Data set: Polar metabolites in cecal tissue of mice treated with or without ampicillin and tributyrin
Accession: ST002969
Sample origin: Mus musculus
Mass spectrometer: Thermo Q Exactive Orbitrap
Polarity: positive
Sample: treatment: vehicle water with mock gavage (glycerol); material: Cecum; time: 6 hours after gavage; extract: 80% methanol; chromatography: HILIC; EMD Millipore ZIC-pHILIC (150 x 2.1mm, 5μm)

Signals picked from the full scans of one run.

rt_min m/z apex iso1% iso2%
5.06 154.097 2.7e5 - -
5.06 168.102 4.0e4 - -
5.06 520.509 6.8e4 - -
5.06 732.586 4.4e4 - -
5.06 611.543 4.3e4 - -
5.06 816.642 4.2e4 - -
5.06 731.541 4.0e4 - -
5.06 565.567 3.6e4 - -
5.09 116.070 5.0e5 6 -
5.09 106.086 3.3e5 - -
5.09 158.081 1.2e5 - -
5.09 288.217 7.9e4 - -
5.09 636.556 8.3e4 61 -
5.09 678.566 4.3e4 - -
5.15 176.092 3.5e5 - -
5.15 193.108 3.7e4 - -
5.16 741.526 6.7e4 - -
5.16 608.524 3.8e4 - -
5.16 638.572 3.7e4 - -
5.18 72.978 5.6e4 - -
5.19 663.453 5.8e4 56 -
5.25 680.582 9.0e4 - -
5.28 776.558 6.9e4 - -
5.31 339.345 4.6e4 - -
5.35 475.325 7.4e4 21 -
5.37 212.059 3.8e4 - -
5.40 178.107 4.5e4 - -
5.43 103.050 5.1e4 - -
5.43 189.148 4.0e4 - -
5.47 227.128 4.7e4 - -
5.47 595.349 4.8e5 47 10
5.47 583.324 2.2e5 30 7
5.47 601.335 1.9e5 35 -
5.47 603.293 8.3e4 34 -
5.47 635.543 3.7e4 - -
5.50 245.138 2.1e5 15 -
5.50 280.175 1.3e5 12 -
5.50 263.149 6.5e4 - -
5.50 75.055 3.9e4 - -
5.50 652.404 7.9e4 40 -
5.50 621.303 6.4e4 33 -
5.53 250.093 4.3e5 - -
5.53 208.097 3.8e4 - -
5.57 579.293 9.5e4 - -
5.57 450.270 9.0e4 24 -
5.57 581.309 6.5e4 41 -
5.57 548.298 5.2e4 35 -
5.57 599.319 5.1e4 34 -
5.57 652.552 3.8e4 - -
5.59 235.118 8.8e4 - -
5.59 252.144 5.1e4 - -
5.59 251.097 4.6e4 - -
5.59 200.128 3.7e4 - -
5.62 217.107 6.2e4 - -
5.62 72.978 5.4e4 - -
5.62 358.207 3.6e4 - -
5.63 524.298 1.4e5 - -
5.63 573.303 1.0e5 - -
5.63 597.303 8.7e4 31 -
5.63 633.357 3.9e4 - -
5.69 525.302 4.0e4 - -
5.72 555.293 1.3e5 26 -
5.72 522.282 8.8e4 32 -
5.75 362.254 1.2e5 18 -
5.75 217.155 5.1e4 - -
5.75 534.329 1.3e5 13 -
5.78 184.133 1.1e5 - -
5.78 185.092 9.6e4 - -
5.78 193.072 7.9e4 - -
5.79 480.278 2.2e5 31 -
5.79 462.267 1.1e5 33 -
5.81 202.144 1.0e5 - -
5.82 533.325 4.6e5 - -
5.82 516.299 2.4e5 30 -
5.82 498.288 1.3e5 27 -
5.84 196.076 3.1e5 - -
5.84 164.092 9.2e4 - -
5.88 113.071 1.6e5 - -
5.88 186.112 7.6e4 - -
5.88 218.085 6.9e4 - -
5.88 194.065 4.4e4 - -
5.88 119.016 3.6e4 - -
5.88 317.196 3.6e4 - -
5.91 145.097 1.3e5 - -
5.91 275.142 7.2e4 21 -
5.91 97.065 6.1e4 - -
5.91 162.058 5.1e4 - -
5.91 306.181 4.0e4 - -
5.91 574.233 5.0e4 42 -
5.98 509.335 7.8e4 29 -
5.98 804.550 4.9e4 - -
6.00 113.034 1.8e5 - -
6.00 128.070 1.5e5 - -
6.00 174.149 4.9e4 - -
6.01 539.345 5.7e4 26 -
6.04 122.027 9.0e4 - -
6.04 182.030 7.3e4 - -
6.04 332.243 7.3e4 - -
6.04 220.133 3.6e4 - -
6.04 646.336 4.7e4 42 -
